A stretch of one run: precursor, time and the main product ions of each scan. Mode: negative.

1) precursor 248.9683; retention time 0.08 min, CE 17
248.9678=100  233.0622=1  178.0422=1  175.0396=1  116.1074=1  108.9750=1

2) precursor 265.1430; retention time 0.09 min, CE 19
265.1432=100  248.9897=5  244.9743=4  226.9933=2  221.9954=3  214.9882=3  186.9746=3  178.0515=1  168.0443=2  109.9659=3
105.0384=2

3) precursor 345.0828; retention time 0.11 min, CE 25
326.9770=11  291.0939=12  287.9772=10  274.0973=10  261.9774=9  252.9834=14  248.9680=66  246.0916=15  245.0917=12  241.0165=8
236.9949=9  229.9987=8  201.9808=10  199.0867=8  198.9931=8  184.0435=8  183.9963=11  170.0904=8  167.0076=12  123.9833=10
119.0134=100  116.9865=10

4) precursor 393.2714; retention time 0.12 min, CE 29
374.9950=12  354.9730=11  352.9711=19  339.1940=100  333.2481=14  333.2296=12  326.9977=20  316.9769=23  293.0038=14  279.9919=14
255.0201=15  249.0446=11  241.1353=19  240.9869=18  216.9865=14  181.0104=12  154.9883=29  137.9905=15  136.9967=17  132.9893=17
116.9905=11  110.8953=15

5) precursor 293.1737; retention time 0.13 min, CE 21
293.1755=100  275.9798=4  274.8764=7  254.9867=5  236.1013=8  232.0346=5  228.9647=4  222.1511=5  221.1543=9  220.1454=9
214.8784=4  206.9788=4  192.1039=5  184.0012=4  183.0085=7  178.0077=4  145.0236=6  132.0073=5  130.9899=6  129.8360=6
128.9932=7  116.9942=6

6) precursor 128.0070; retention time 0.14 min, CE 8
128.0097=100

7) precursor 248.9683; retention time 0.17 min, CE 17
248.9690=100  208.0386=1  123.0971=1

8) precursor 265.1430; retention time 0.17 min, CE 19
265.1432=100  240.9925=6  223.8826=1  222.9926=4  214.9090=4  185.2311=1  178.9999=4  171.9758=2  154.0067=1  150.8802=2
136.9657=1  135.0264=5  122.1529=4  119.0443=2  118.9994=2  117.0285=6  111.9980=9

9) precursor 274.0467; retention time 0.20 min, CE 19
256.8527=20  254.9990=43  234.9786=22  233.9762=36  218.0084=32  203.0511=39  202.0462=100  189.9783=44  178.9120=11  175.0397=41
174.1287=21  174.0602=47  163.8236=15  149.0552=50  141.0154=48  130.9854=27  114.1418=32

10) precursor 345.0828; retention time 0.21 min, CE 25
328.9840=10  326.9788=10  315.0823=10  310.0282=10  309.1094=8  266.9921=10  248.9666=75  246.0915=11  245.0856=30  217.1358=9
214.9859=10  202.0043=13  183.1000=11  174.9984=17  154.9886=26  146.0197=16  145.0063=10  138.0345=9  125.0679=9  121.0126=10
120.0146=22  119.0143=100

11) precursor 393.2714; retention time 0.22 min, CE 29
339.1922=100  339.1303=10  337.1850=11  323.0732=16  289.9603=22  280.0147=11  279.0006=12  251.9823=12  246.0593=22  244.9996=17
240.9790=23  231.9871=12  222.9926=14  220.9718=14  215.0061=12  210.9915=13  183.0048=13  154.0845=11  148.9997=12  140.1190=14
130.0786=10  123.9686=11

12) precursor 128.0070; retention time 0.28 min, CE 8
128.0075=100

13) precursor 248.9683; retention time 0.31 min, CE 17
248.9679=100  210.9902=1  156.0215=1

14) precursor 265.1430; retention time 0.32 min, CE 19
265.1446=100  227.9760=1  222.0791=5  209.9990=2  198.9980=1  187.9517=3  178.1287=3  176.9846=7  162.0103=5  160.9839=1
154.9447=3  151.9866=5  140.9925=2  135.0608=1  118.9912=4  117.0004=4  109.9659=3

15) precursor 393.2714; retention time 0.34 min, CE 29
373.9745=26  339.1927=100  326.9909=14  324.2832=23  311.1633=16  308.9928=18  296.9867=17  286.0252=25  271.9868=13  268.1519=18
267.9923=16  244.9796=21  242.9500=20  216.9865=17  206.9798=14  199.0172=19  177.9972=33  152.0244=24  134.0223=14  125.0018=16
121.0630=13  113.0581=26

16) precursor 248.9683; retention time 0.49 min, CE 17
248.9680=100  174.9967=1  159.0501=1  159.0326=2  137.0350=1  110.9050=1

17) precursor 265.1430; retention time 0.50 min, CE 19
265.1431=100  252.9170=1  251.0212=4  244.9756=2  235.0533=4  224.0390=6  216.9868=8  202.9916=7  192.9829=4  190.9375=8
178.9914=4  173.0414=4  164.0465=2  164.0097=6  163.0547=3  163.0091=1  133.0296=1  120.9590=6  116.9903=3  110.0202=7
106.0075=4  100.0355=2

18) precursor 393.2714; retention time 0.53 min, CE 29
354.9741=16  339.1930=100  335.9806=17  333.3070=30  328.9780=22  314.9769=27  282.0164=19  260.9483=24  232.9973=15  231.9943=22
230.0621=18  223.9764=19  218.9811=26  206.9848=19  204.9858=17  197.9964=18  193.9909=22  189.9955=23  180.9811=28  164.9730=18
157.9980=16  142.1152=21

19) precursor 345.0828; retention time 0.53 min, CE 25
345.0828=15  306.9885=11  248.9677=100  248.9396=17  245.9958=13  245.0781=15  243.9879=16  233.9929=17  232.9769=20  224.9980=14
214.8632=11  204.0492=16  194.0029=21  184.9955=22  152.9942=11  138.9854=11  137.0228=11  130.9891=11  123.0165=13  121.0318=13
119.0140=77  108.0428=11

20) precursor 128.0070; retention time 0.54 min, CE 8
128.0065=100

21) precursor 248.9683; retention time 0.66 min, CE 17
248.9690=100  232.0734=1  160.9755=1

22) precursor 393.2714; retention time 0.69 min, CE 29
377.0454=20  339.1937=100  339.1436=24  337.0070=29  335.0062=26  334.9806=19  321.2023=24  315.9911=21  314.9769=17  288.0079=27
284.9598=22  258.9608=21  230.9929=20  227.1402=23  205.1558=22  191.9782=26  183.0907=26  172.9499=20  165.0628=19  154.9923=20
108.9877=19  108.8890=19

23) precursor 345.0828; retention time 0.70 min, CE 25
327.9870=15  287.9831=16  278.9787=37  276.9467=18  264.9226=19  263.0392=15  258.9832=17  248.9688=77  248.9436=29  245.0921=68
197.0039=15  194.9818=22  193.0426=30  186.1184=18  181.0421=16  166.9877=15  163.9851=27  161.9926=28  153.0049=25  120.0199=38
119.0148=100  108.9893=40

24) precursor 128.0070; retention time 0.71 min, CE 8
128.0255=27  128.0057=100

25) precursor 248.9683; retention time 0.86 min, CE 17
248.9685=100  205.0757=1  203.9860=1  175.0395=1

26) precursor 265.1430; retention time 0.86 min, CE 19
265.1423=100  224.0703=2  222.9926=2  222.0317=1  217.9673=3  212.0095=6  207.0850=4  199.0029=6  191.8671=1  187.0934=1
177.0076=2  173.0053=1  168.9753=1  150.0517=6  143.0861=1  136.0315=1  135.0257=3  130.9913=5  120.9858=2

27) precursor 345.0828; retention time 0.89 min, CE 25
345.0853=11  326.9847=18  304.9919=16  291.0897=22  284.1379=17  281.9655=12  273.0899=20  260.9768=15  259.1048=9  248.9679=72
248.9360=14  245.0930=17  239.9981=13  215.0061=11  212.0275=12  211.1079=10  189.9859=13  152.9835=13  145.0399=21  140.0186=11
121.0108=13  119.0139=100

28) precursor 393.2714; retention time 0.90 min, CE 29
376.0084=11  350.3379=11  339.1953=100  338.2055=23  337.1984=24  328.9777=9  310.9861=14  306.9558=18  291.9922=15  289.9800=14
277.9843=10  269.0054=16  268.9680=13  256.9788=17  252.0262=19  218.9708=11  213.0094=9  202.0502=15  179.1035=22  165.0784=11
128.9961=9  110.8967=9

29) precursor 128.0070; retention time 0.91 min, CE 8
128.0057=100  127.8913=17  126.9009=21

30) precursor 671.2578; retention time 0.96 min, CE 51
636.2794=90  571.9891=55  505.9800=81  480.9995=64  426.9752=60  406.0881=96  392.9933=75  386.9918=55  355.0155=77  343.2120=61
318.2607=84  298.0266=70  238.0202=85  238.0091=75  212.8315=54  210.9964=64  204.9659=63  187.0315=60  157.0412=71  152.9888=100
152.0674=57  148.9803=72

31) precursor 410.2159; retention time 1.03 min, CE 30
375.2391=20  374.2408=100  374.1484=4  354.1214=7  341.9419=5  306.9706=12  232.1052=9  211.0777=13  202.0303=9  101.0046=9

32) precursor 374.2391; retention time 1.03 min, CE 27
374.2395=100  358.1985=1  354.9809=1  318.1729=1  293.2130=1  290.1799=1  290.1546=1  289.1729=1  272.1645=1  233.1071=1
232.1049=5  188.0575=1  124.0759=1  101.0486=1

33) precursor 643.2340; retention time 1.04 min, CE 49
593.2432=38  592.2280=35  504.0038=44  482.9561=39  452.9513=40  440.9811=50  437.9765=40  421.0278=50  420.9750=39  414.9667=46
407.0043=69  398.9798=36  373.9730=52  369.9908=44  339.9704=55  277.1154=42  268.7966=49  211.0533=100  167.0692=80  166.9970=74
152.0452=72  137.0223=49

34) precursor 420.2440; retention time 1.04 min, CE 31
376.2444=3  375.2418=26  374.2387=100

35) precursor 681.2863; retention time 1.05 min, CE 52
526.4786=69  484.9526=57  474.0002=54  459.9437=56  438.9784=50  427.9983=54  424.9723=61  422.9988=51  419.9684=64  411.9928=45
393.0028=64  374.2200=46  355.1595=63  325.9779=46  322.9803=46  309.1683=100  300.0062=46  245.9824=49  230.9828=46  181.0093=51
148.9928=87  102.0166=56

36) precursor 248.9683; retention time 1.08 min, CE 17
248.9682=100  158.9849=1  112.9855=4  112.9100=1

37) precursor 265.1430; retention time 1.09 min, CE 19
265.1432=100  248.9820=5  228.0078=3  226.9933=3  223.2007=1  216.9919=3  182.9822=4  178.9873=7  175.0166=4  151.0899=1
151.0514=4  144.9812=6  140.9884=3  130.9853=6  114.9973=3  111.9980=2  100.1370=2

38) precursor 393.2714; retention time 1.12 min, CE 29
385.9507=46  352.9761=33  349.3232=21  339.1951=100  337.1821=36  337.1496=19  336.1107=21  329.1691=22  295.9928=27  293.9834=33
288.9846=29  266.9799=23  249.9910=24  247.9977=20  247.1086=29  240.9812=37  220.9798=24  220.0462=28  208.0984=20  189.0204=23
177.0139=30  136.9999=26

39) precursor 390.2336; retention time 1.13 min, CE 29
390.2337=100  374.2268=6  372.2226=14  330.9958=6  327.9803=8  313.1627=6  308.0519=7  290.1854=8  289.1451=11  257.1445=10
248.0955=13  248.0729=9  242.9823=14  233.9816=6  192.9878=10  178.0520=9  176.0171=6  175.0119=8  174.9983=8  174.0918=6
155.0166=6  120.0186=8

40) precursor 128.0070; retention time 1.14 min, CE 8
128.0074=100

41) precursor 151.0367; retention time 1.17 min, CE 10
151.0348=100  136.0141=75  134.9520=39

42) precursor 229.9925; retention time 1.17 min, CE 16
229.9906=34  210.9765=9  209.9868=24  191.0096=10  182.9974=7  173.9863=8  173.0504=15  170.9998=13  166.9815=7  163.9886=9
162.0193=23  161.0121=100  160.9809=10  154.9794=7  151.9968=12  147.0175=19  141.0049=9  129.9351=10  120.9676=4  114.0119=5
113.0111=8  100.0240=5

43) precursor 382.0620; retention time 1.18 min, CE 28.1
362.9894=3  337.3428=6  325.1771=4  315.9788=3  282.0285=3  264.9830=3  231.9863=8  230.9941=14  229.9915=100  210.9872=5
209.9859=20  209.9510=3  205.8802=4  179.9850=4  178.0139=4  173.9919=5  162.0189=13  161.9820=8  161.0119=14  141.0068=5
114.0171=3  112.0352=3

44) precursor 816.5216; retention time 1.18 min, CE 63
306.2450=6  305.2422=45  304.2311=9  303.2266=39  283.2589=8  281.2427=18  280.2293=6  279.2278=58  279.1824=2  259.2363=3
256.2308=15  255.2280=100  242.0748=2  224.0645=13  205.1919=3  168.0390=17  152.9906=4

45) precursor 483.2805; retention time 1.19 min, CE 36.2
466.9608=60  442.9584=59  406.0155=44  404.0061=48  395.9809=45  384.9382=49  371.9601=37  360.9823=66  356.9851=49  316.9768=56
298.9702=48  297.9832=48  271.0448=51  255.0314=51  162.0250=51  125.0952=35  116.9828=38  111.0750=51  108.9867=100  107.0801=37
101.0305=61  101.0041=51

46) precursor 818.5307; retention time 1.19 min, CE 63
307.2555=3  306.2455=6  305.2431=33  304.2321=2  303.2272=6  284.2627=4  283.2585=33  282.2452=3  281.2427=17  280.2309=14
279.2281=100  256.2316=8  255.2284=34  224.0644=7  168.0386=11

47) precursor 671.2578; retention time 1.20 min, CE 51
541.9945=48  500.9680=73  464.9773=45  451.0495=52  450.9613=100  449.9931=85  448.9671=45  432.9965=54  424.9984=49  415.9861=54
400.9924=45  347.9775=46  331.9844=45  314.1431=46  300.9905=44  278.3033=52  238.9880=52  217.9930=45  198.9981=49  187.1030=44
155.1055=76  108.9843=74

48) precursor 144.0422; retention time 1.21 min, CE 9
144.0403=100  126.9951=14  126.0316=6  116.0444=17  105.9717=6  102.0270=14

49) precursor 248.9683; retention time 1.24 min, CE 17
248.9682=100  164.9889=1  128.0114=1  122.1375=1

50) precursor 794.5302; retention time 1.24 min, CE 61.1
283.2563=6  282.2483=25  281.2440=100  280.2315=17  279.2275=58  256.2309=9  256.1986=2  255.2279=61  224.0658=7  206.0507=2
183.0670=2  168.0389=14

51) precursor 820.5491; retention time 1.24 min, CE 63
307.2608=2  305.2419=3  284.2622=9  283.2598=45  282.2448=3  281.2437=21  280.2307=21  279.2282=100  279.1831=5  255.2281=5
224.0661=7  168.0383=9  134.9844=2

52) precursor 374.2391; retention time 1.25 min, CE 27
374.2388=100  359.2113=2  331.0671=2  318.1785=2  317.1683=2  316.1588=6  304.1460=2  290.1850=2  288.1663=1  282.9919=2
272.1711=3  267.9748=2  262.9899=2  261.9937=2  250.9861=2  246.9928=2  232.1050=7  190.0867=2  157.0496=2  142.0945=2
129.0952=2  113.0182=3

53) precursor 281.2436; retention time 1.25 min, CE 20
281.2435=100  267.0754=3  266.9615=2  264.9832=4  263.2255=4  244.9786=1  242.0174=4  240.0336=8  222.9614=3  222.1199=3
216.9865=2  215.0673=5  212.0122=3  194.9858=2  190.9519=4  179.0052=3  163.0624=3  161.0943=11  130.0427=17  117.9942=5

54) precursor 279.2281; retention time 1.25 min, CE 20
279.2283=100  261.2173=4  260.9876=3  235.0155=3  230.9925=4  220.0181=4  216.9969=8  214.9856=4  193.0168=3  184.0145=2
181.1171=2  176.9893=5  164.9927=5  155.0489=6  150.0046=9  147.9944=2  132.9852=7  117.9942=4  112.9844=8  112.9733=8
110.9833=6  102.0352=3

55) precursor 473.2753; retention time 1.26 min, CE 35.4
473.2763=100  458.2471=2  457.2450=5  267.1072=1  206.1600=2  205.1556=13

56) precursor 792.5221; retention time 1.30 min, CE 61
282.2457=10  281.2429=50  280.2297=19  279.2281=100  256.2315=12  255.2277=85  224.0644=8  168.0395=12

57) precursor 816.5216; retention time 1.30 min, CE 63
667.9844=3  557.9830=3  435.9949=2  412.0164=3  313.0156=2  306.2470=10  305.2430=57  304.2300=14  303.2277=35  302.2063=3
283.2582=7  281.2420=32  280.2315=8  279.2279=88  259.2361=4  256.2323=16  255.2277=100  242.0752=3  231.2091=4  224.0652=10
168.0383=35  168.0084=4

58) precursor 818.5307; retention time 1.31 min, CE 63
549.6094=4  308.2576=2  307.2634=4  307.2449=3  306.2456=10  305.2419=41  304.2298=4  303.2275=3  284.2605=4  283.2578=49
282.2412=3  281.2426=25  280.2311=19  279.2283=100  279.1968=4  256.2283=8  255.2278=26  242.0766=3  224.0651=7  168.0394=50

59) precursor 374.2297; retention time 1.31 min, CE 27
358.0050=29  329.9700=21  317.1683=16  316.1212=19  307.0806=26  291.1827=17  291.1590=13  265.0135=18  253.9202=16  247.0101=16
234.1144=19  232.1023=100  229.9720=13  225.1744=17  216.9717=13  203.9602=18  190.0540=25  176.1113=16  147.9859=21  144.9895=18
136.0098=20  101.0582=34

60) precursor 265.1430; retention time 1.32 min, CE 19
265.1429=100  248.0016=4  225.2027=2  210.0472=4  197.9973=2  183.1712=5  179.0098=3  176.9937=2  165.0291=1  158.0333=3
154.0023=4  132.0520=2  119.0138=1  116.9865=3  115.0482=3  111.0090=3  104.9847=1

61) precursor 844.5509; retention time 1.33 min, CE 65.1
797.6406=2  509.9885=3  307.2583=3  307.2329=2  306.2468=2  305.2424=16  303.2268=16  284.2627=7  283.2595=31  281.2433=8
279.2245=2  259.2379=6  255.2300=3  224.0636=5  222.9771=2  212.9992=2  170.0418=3  169.0428=5  168.0396=100

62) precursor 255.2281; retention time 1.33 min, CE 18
255.2279=100  239.1603=5  237.2131=9  234.9737=8  220.9435=10  215.0062=5  213.0928=18  212.9534=10  206.0790=5  195.0247=7
176.0407=8  175.0351=44  175.0123=11  160.9967=19  144.0648=16  142.9716=6  130.9895=12  128.9883=8  120.9360=7  116.9908=31
110.9982=15  108.9898=15

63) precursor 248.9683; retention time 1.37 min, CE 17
248.9675=100  230.0040=1  205.1753=2  100.1051=1

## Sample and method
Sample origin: Homo sapiens
Instrument: Agilent 6550 QTOF
Material: follicular fluid
Method: HILIC negative mode
Sample: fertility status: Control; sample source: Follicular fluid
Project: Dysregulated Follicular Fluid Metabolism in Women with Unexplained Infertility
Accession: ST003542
